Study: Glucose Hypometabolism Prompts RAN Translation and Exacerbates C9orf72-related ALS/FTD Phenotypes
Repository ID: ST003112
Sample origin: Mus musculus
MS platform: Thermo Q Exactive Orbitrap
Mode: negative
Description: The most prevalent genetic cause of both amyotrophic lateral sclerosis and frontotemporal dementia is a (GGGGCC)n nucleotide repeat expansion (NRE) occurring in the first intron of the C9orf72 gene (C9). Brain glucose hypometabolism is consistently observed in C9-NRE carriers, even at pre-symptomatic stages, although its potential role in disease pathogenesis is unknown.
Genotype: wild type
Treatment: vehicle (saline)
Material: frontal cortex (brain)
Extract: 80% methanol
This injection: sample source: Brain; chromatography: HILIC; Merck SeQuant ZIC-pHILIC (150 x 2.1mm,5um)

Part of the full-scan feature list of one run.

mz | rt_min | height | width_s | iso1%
155.001 | 13.05 | 1.6e6 | 12 | -
133.056 | 13.07 | 4.8e5 | 10 | -
565.047 | 13.11 | 3.8e6 | 12 | 18
155.001 | 13.11 | 1.6e6 | 11 | -
116.007 | 13.13 | 6.6e5 | 11 | -
89.024 | 13.15 | 5.5e6 | 13 | -
117.019 | 13.15 | 7.2e5 | 5 | -
129.019 | 13.15 | 3.6e5 | 13 | -
115.003 | 13.21 | 2.1e7 | 13 | 4
71.014 | 13.21 | 1.1e6 | 13 | 4
314.965 | 13.23 | 8.8e5 | 23 | 10
236.988 | 13.25 | 6.3e5 | 24 | 3
275.088 | 13.28 | 3.3e6 | 11 | 11
117.019 | 13.32 | 7.0e5 | 47 | -
96.969 | 13.34 | 2.4e6 | 5 | -
112.052 | 13.36 | 9.1e5 | 275 | -
89.024 | 13.38 | 5.1e6 | 10 | -
259.022 | 13.40 | 3.3e6 | 13 | 7
337.000 | 13.40 | 4.3e5 | 12 | 8
155.002 | 13.45 | 1.5e6 | 9 | -
135.030 | 13.49 | 4.9e6 | 35 | 4
611.144 | 13.49 | 8.5e5 | 14 | 26
207.014 | 13.51 | 2.0e6 | 18 | 7
160.025 | 13.51 | 3.9e5 | 33 | -
155.002 | 13.60 | 1.5e6 | 20 | -
247.057 | 13.60 | 5.0e5 | 12 | 9
184.985 | 13.62 | 6.9e5 | 22 | -
152.986 | 13.62 | 4.0e5 | 13 | -
146.046 | 13.66 | 4.1e5 | 62 | -
96.969 | 13.69 | 1.6e6 | 71 | -
174.947 | 13.69 | 7.8e5 | 39 | -
252.924 | 13.69 | 6.7e5 | 33 | -
236.023 | 13.82 | 2.2e6 | 10 | 7
112.985 | 13.86 | 3.9e5 | 272 | -
88.004 | 13.95 | 4.8e5 | 6 | -
205.035 | 13.99 | 1.1e6 | 22 | 8
303.083 | 14.01 | 1.9e7 | 16 | 12
285.072 | 14.01 | 3.7e6 | 16 | 12
607.173 | 14.01 | 3.3e6 | 13 | 24
401.060 | 14.03 | 3.7e6 | 16 | 12
353.004 | 14.07 | 2.2e6 | 11 | 8
261.072 | 14.16 | 7.6e5 | 12 | 9
289.067 | 14.22 | 1.5e6 | 10 | 11
247.057 | 14.22 | 8.3e5 | 10 | 10
271.057 | 14.22 | 4.1e5 | 9 | 10
174.947 | 14.22 | 3.8e5 | 17 | -
96.960 | 14.26 | 7.4e5 | 5 | -
442.016 | 14.29 | 1.5e6 | 16 | -
88.988 | 14.29 | 7.5e5 | 14 | 3
96.960 | 14.31 | 3.0e6 | 4 | -
166.975 | 14.31 | 1.1e6 | 12 | 3
401.050 | 14.35 | 1.2e6 | 12 | 13
264.942 | 14.37 | 7.7e5 | 9 | 4
336.016 | 14.40 | 6.2e5 | 12 | 9
88.004 | 14.40 | 5.3e5 | 42 | -
194.927 | 14.42 | 3.6e6 | 8 | -
174.937 | 14.42 | 1.1e6 | 12 | -
98.956 | 14.42 | 3.6e5 | 14 | -
96.960 | 14.44 | 5.7e6 | 14 | -
252.914 | 14.44 | 9.9e5 | 13 | -
89.024 | 14.46 | 4.9e6 | 12 | -
270.925 | 14.46 | 2.3e6 | 16 | -
348.902 | 14.46 | 8.6e5 | 16 | 17
174.947 | 14.62 | 3.8e5 | 15 | -
138.970 | 14.66 | 8.7e6 | 9 | 2
155.002 | 14.68 | 1.5e6 | 37 | -
172.958 | 14.68 | 4.1e5 | 24 | -
111.009 | 14.72 | 1.3e6 | 5 | -
155.002 | 14.79 | 1.7e6 | 83 | -
145.098 | 14.81 | 8.8e5 | 18 | 7
191.019 | 14.83 | 5.8e7 | 37 | 7
88.004 | 14.83 | 5.1e5 | 13 | -
87.009 | 14.83 | 4.8e5 | 209 | -
173.009 | 14.85 | 9.1e6 | 13 | 7
130.087 | 14.85 | 6.0e5 | 277 | -
129.019 | 14.87 | 2.9e6 | 14 | 5
111.009 | 14.87 | 2.2e6 | 26 | 6
191.010 | 14.87 | 4.5e5 | 22 | 6
89.024 | 14.92 | 5.4e6 | 32 | -
177.040 | 14.92 | 1.8e6 | 521 | -
101.024 | 14.92 | 7.7e5 | 17 | -
294.993 | 14.98 | 1.0e6 | 47 | 6
372.970 | 15.02 | 1.5e6 | 60 | -
205.035 | 15.02 | 9.2e5 | 13 | 8
422.087 | 15.05 | 3.7e5 | 14 | 19
371.974 | 15.07 | 3.6e5 | 64 | -
462.066 | 15.11 | 9.1e5 | 14 | 16
230.529 | 15.13 | 1.3e6 | 13 | 16
89.024 | 15.19 | 5.0e6 | 5 | -
89.024 | 15.24 | 4.8e6 | 6 | -
111.009 | 15.24 | 1.1e6 | 40 | -
172.958 | 15.24 | 4.3e5 | 19 | -
173.104 | 15.32 | 1.8e6 | 22 | 7
320.978 | 15.32 | 4.6e5 | 14 | 7
172.958 | 15.34 | 4.7e5 | 6 | -
172.958 | 15.47 | 5.9e5 | 9 | -
89.024 | 15.49 | 4.9e6 | 9 | -
117.019 | 15.49 | 8.1e5 | 215 | -
89.024 | 15.60 | 4.5e6 | 5 | -
119.035 | 15.91 | 5.2e6 | 338 | -
